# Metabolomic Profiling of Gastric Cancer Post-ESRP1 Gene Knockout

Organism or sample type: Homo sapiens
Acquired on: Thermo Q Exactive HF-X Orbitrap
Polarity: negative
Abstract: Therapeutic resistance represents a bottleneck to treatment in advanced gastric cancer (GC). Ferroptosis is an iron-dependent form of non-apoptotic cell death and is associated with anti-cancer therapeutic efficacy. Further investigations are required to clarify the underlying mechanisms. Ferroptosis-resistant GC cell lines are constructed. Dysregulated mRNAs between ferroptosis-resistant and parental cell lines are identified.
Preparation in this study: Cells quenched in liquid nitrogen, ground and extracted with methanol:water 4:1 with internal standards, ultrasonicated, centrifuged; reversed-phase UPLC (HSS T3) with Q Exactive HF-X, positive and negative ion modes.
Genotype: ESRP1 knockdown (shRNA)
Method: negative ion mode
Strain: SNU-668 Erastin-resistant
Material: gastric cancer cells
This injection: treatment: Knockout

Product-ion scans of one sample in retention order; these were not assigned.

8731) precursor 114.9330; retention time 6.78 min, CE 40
peak_mz | 99.925 | 100.925 | 114.933
I | 100 | 6 | 5

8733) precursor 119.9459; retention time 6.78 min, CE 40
peak_mz | 61.987
I | 100

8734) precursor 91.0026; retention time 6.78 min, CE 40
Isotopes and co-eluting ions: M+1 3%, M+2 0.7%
peak_mz | 53.311 | 53.595 | 59.345 | 63.200 | 88.843
I | 100 | 98 | 83 | 81 | 78

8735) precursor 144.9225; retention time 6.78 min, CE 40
peak_mz | 61.987
I | 100

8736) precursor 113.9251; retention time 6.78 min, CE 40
peak_mz | 97.930 | 99.925 | 113.925
I | 11 | 100 | 35

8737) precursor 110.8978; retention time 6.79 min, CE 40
peak_mz | 68.995 | 109.357 | 110.898
I | 95 | 22 | 100

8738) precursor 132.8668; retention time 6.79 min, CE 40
peak_mz | 99.925 | 100.933 | 115.920 | 116.920 | 132.867
I | 17 | 17 | 100 | 16 | 39

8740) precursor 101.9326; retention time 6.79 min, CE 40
peak_mz | 61.988 | 74.961 | 97.919 | 101.934
I | 6 | 8 | 5 | 100

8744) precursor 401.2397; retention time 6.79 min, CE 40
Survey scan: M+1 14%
peak_mz | 56.327 | 61.987 | 92.927 | 94.924
I | 7 | 100 | 20 | 14

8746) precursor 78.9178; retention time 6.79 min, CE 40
peak_mz | 78.918 | 78.940
I | 100 | 1

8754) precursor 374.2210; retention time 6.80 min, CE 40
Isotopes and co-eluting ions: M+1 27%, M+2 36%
peak_mz | 61.987 | 118.898 | 137.923 | 303.070 | 374.224
I | 70 | 62 | 59 | 80 | 100

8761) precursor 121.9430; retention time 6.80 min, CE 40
peak_mz | 61.987 | 121.943
I | 100 | 5

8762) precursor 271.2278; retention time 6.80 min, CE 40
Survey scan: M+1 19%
peak_mz | 92.927 | 94.924 | 96.921 | 152.883 | 154.880 | 223.205 | 225.222 | 226.225 | 271.228
I | 8 | 18 | 5 | 5 | 3 | 3 | 58 | 7 | 100

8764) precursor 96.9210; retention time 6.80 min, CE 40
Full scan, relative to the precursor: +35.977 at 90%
peak_mz | 78.958 | 96.921
I | 18 | 100

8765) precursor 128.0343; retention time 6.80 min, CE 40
peak_mz | 61.987 | 128.035
I | 100 | 30

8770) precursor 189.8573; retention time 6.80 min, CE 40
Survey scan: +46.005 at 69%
peak_mz | 61.987 | 100.932 | 132.922 | 142.050 | 143.864 | 145.862 | 161.873 | 181.894 | 189.858
I | 25 | 4 | 4 | 5 | 100 | 15 | 11 | 5 | 12

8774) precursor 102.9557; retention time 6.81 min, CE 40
peak_mz | 61.987
I | 100

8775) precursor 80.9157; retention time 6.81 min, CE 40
peak_mz | 80.916 | 80.938
I | 100 | 1

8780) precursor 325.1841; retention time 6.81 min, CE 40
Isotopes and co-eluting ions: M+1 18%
peak_mz | 61.987 | 92.927 | 119.946 | 121.943 | 143.006 | 162.860 | 183.011 | 184.016 | 325.185
I | 6 | 12 | 7 | 2 | 2 | 2 | 38 | 6 | 100

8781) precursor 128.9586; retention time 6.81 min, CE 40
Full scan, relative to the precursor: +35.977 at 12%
peak_mz | 61.987 | 98.938 | 113.925
I | 100 | 7 | 39

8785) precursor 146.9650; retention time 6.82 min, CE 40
peak_mz | 61.987
I | 100

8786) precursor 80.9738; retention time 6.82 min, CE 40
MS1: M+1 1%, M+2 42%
peak_mz | 80.916 | 80.938
I | 100 | 1

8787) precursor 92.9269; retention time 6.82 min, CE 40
peak_mz | 66.901 | 92.927
I | 1 | 100

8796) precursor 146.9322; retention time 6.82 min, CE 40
peak_mz | 61.987
I | 100

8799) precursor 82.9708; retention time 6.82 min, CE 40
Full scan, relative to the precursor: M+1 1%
peak_mz | 53.426 | 63.346 | 63.491 | 67.368 | 77.456 | 80.705
I | 92 | 84 | 90 | 100 | 81 | 84

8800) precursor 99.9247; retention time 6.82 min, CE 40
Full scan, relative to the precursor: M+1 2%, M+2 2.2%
peak_mz | 83.930 | 99.925
I | 1 | 100

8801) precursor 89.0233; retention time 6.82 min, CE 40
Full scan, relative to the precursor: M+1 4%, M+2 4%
peak_mz | 54.054 | 71.012 | 80.055 | 87.007 | 89.023
I | 2 | 2 | 2 | 3 | 100

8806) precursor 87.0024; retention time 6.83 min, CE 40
peak_mz | 87.002
I | 100

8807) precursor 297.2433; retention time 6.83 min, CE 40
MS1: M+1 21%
peak_mz | 61.987 | 92.927 | 94.924 | 96.921 | 104.084 | 119.946 | 121.944 | 179.900 | 183.013 | 251.237 | 252.245 | 253.254 | 272.915 | 297.244
I | 22 | 23 | 24 | 5 | 5 | 23 | 15 | 6 | 13 | 27 | 6 | 17 | 5 | 100

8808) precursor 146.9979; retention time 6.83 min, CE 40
peak_mz | 61.987
I | 100

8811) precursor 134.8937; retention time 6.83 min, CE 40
peak_mz | 61.987 | 99.925 | 134.894
I | 1 | 4 | 100

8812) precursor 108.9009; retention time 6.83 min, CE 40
peak_mz | 99.491 | 102.694 | 108.901
I | 17 | 19 | 100

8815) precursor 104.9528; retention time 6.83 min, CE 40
peak_mz | 64.138 | 85.287
I | 100 | 96

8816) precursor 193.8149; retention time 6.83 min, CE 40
peak_mz | 158.846 | 160.841 | 193.815
I | 10 | 100 | 4

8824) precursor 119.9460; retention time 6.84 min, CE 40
peak_mz | 61.987
I | 100

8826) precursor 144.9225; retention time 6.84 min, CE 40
peak_mz | 61.987
I | 100

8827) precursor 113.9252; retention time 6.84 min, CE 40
peak_mz | 97.930 | 99.925 | 113.925
I | 11 | 100 | 35

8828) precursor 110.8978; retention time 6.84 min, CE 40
peak_mz | 65.034 | 68.994 | 110.898
I | 23 | 94 | 100

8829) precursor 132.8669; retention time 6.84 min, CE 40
peak_mz | 99.925 | 100.933 | 115.920 | 116.920 | 132.867
I | 20 | 17 | 100 | 14 | 34

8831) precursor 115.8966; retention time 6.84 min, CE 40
peak_mz | 99.925 | 100.925
I | 100 | 10

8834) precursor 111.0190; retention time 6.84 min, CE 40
peak_mz | 68.995 | 80.096 | 111.019
I | 98 | 16 | 100

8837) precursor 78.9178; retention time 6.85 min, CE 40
peak_mz | 78.918 | 78.939
I | 100 | 1

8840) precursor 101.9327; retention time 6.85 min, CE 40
peak_mz | 62.852 | 74.961 | 82.813 | 101.934
I | 4 | 10 | 4 | 100

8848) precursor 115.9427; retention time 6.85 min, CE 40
peak_mz | 99.925 | 100.925
I | 100 | 11

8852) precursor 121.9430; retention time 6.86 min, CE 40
peak_mz | 61.987 | 121.943
I | 100 | 4

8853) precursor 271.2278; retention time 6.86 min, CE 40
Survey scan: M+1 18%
peak_mz | 92.927 | 94.924 | 96.921 | 152.883 | 154.879 | 212.838 | 223.204 | 225.222 | 226.224 | 271.228
I | 9 | 26 | 7 | 6 | 4 | 3 | 4 | 58 | 8 | 100

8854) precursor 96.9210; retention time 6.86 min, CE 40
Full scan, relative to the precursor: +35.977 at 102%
peak_mz | 61.987 | 78.958 | 96.921
I | 9 | 20 | 100

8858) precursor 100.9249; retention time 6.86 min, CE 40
peak_mz | 74.961 | 83.930
I | 87 | 100

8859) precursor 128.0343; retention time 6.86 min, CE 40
peak_mz | 54.954 | 61.987 | 90.887 | 108.991 | 128.034
I | 4 | 100 | 4 | 5 | 39

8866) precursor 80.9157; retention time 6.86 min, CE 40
peak_mz | 80.916 | 80.937
I | 100 | 1

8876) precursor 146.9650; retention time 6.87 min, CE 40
peak_mz | 61.987
I | 100

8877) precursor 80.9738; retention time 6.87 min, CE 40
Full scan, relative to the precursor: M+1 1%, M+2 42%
peak_mz | 80.894 | 80.916 | 80.939
I | 1 | 100 | 1

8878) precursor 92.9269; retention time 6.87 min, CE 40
peak_mz | 92.927
I | 100

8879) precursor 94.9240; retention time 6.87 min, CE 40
peak_mz | 78.958 | 94.924
I | 3 | 100

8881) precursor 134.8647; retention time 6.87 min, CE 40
peak_mz | 61.987 | 99.925 | 134.866
I | 26 | 100 | 78

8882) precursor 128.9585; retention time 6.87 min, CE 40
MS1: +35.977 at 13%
peak_mz | 61.987 | 98.938 | 113.925
I | 100 | 6 | 37

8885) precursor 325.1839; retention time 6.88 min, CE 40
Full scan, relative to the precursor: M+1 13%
peak_mz | 61.987 | 92.927 | 94.924 | 119.946 | 146.965 | 183.012 | 184.017 | 303.062 | 303.128 | 325.185
I | 8 | 17 | 3 | 8 | 3 | 38 | 7 | 3 | 3 | 100

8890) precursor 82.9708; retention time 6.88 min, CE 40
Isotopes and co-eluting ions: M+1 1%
peak_mz | 61.190 | 62.877
I | 93 | 100

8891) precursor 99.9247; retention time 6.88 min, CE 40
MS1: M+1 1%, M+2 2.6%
peak_mz | 83.930 | 99.925
I | 1 | 100

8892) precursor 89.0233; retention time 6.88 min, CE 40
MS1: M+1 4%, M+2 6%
peak_mz | 64.168 | 71.013 | 89.023
I | 2 | 4 | 100

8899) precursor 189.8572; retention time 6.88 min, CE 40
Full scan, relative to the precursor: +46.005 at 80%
peak_mz | 61.987 | 143.864 | 145.861 | 148.045 | 161.875 | 189.858
I | 29 | 100 | 20 | 5 | 13 | 12

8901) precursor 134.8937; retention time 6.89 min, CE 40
peak_mz | 61.987 | 99.925 | 134.894
I | 1 | 4 | 100

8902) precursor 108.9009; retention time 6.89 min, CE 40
peak_mz | 62.787 | 108.900
I | 25 | 100

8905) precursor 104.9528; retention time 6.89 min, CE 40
peak_mz | 52.391 | 52.700 | 52.834 | 54.844 | 61.830 | 62.818 | 63.609 | 65.288 | 65.647 | 67.191 | 71.036 | 75.301 | 78.264 | 86.350 | 89.855 | 92.972 | 93.187 | 99.727
I | 86 | 96 | 89 | 90 | 89 | 92 | 77 | 87 | 95 | 87 | 73 | 77 | 79 | 75 | 75 | 80 | 83 | 100

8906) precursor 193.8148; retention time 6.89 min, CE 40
peak_mz | 158.846 | 160.841 | 193.815
I | 10 | 100 | 4

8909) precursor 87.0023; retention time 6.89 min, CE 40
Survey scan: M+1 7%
peak_mz | 80.049 | 87.002
I | 2 | 100

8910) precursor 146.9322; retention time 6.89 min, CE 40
peak_mz | 61.987
I | 100

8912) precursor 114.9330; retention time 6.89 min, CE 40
peak_mz | 99.925 | 100.925 | 114.933
I | 100 | 7 | 5

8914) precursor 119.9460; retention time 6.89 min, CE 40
peak_mz | 61.987
I | 100

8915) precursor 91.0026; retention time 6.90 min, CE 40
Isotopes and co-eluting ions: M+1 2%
peak_mz | 52.068 | 63.570 | 67.594 | 73.092
I | 100 | 85 | 75 | 81

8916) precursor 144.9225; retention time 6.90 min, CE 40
peak_mz | 61.987
I | 100

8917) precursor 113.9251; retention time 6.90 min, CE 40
peak_mz | 97.930 | 99.925 | 113.925
I | 10 | 100 | 34

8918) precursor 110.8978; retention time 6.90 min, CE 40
peak_mz | 55.151 | 68.994 | 77.669 | 110.898
I | 28 | 100 | 31 | 90

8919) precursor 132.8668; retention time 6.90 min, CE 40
peak_mz | 99.924 | 100.933 | 115.920 | 116.920 | 132.867
I | 20 | 17 | 100 | 14 | 35
